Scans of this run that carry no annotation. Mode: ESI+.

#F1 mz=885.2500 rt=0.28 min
544.136 10
543.132 53
485.301 3
382.083 14
381.080 100

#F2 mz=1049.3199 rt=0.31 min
366.109 12
365.106 100
203.053 14
185.042 8

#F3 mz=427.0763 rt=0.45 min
321.049 30
279.039 52
261.028 100
243.017 23
219.018 23
201.007 25
189.007 20
170.997 25
158.997 15
121.065 14

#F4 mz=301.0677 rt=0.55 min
301.067 100
222.044 6
202.108 23
192.111 5
169.036 33
162.076 19
72.081 5

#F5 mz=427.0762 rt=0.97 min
427.073 9
321.048 29
279.040 42
273.028 8
261.027 100
243.017 12
219.018 11
203.128 23
201.007 29
170.996 12

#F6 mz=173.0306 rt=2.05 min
150.014 100
148.977 21
146.060 17
132.004 18
130.967 10
125.961 4
122.019 46
107.951 4
99.003 7
84.960 4

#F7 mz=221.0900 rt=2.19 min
221.093 100
197.012 5
193.159 8
178.123 9
174.985 10
161.071 42
147.044 8
119.049 12
90.977 96
58.066 10

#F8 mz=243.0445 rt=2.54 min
220.992 6
220.028 7
215.023 29
198.016 9
197.012 100
179.002 19
105.033 5

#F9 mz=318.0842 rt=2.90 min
318.083 14
229.036 8
197.063 92
166.099 100
164.083 21
163.076 49
151.984 39
151.076 8
122.027 72
74.024 7

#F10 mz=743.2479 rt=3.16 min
434.178 23
433.174 100
230.112 4
174.801 4
70.066 15
69.990 3

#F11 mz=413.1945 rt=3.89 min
413.194 100
370.936 8
87.044 8
72.030 6
67.045 6
59.050 12

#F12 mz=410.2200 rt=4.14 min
387.206 75
370.198 11
369.195 100
351.186 13
341.082 8
333.178 9
328.962 7
319.759 8
229.075 16
80.948 19

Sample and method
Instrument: Q Exactive
Run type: medium control
Treatment: prebiotic diet (GOS and PDX)
Material: food
Project: ONR RatStudy
Accession: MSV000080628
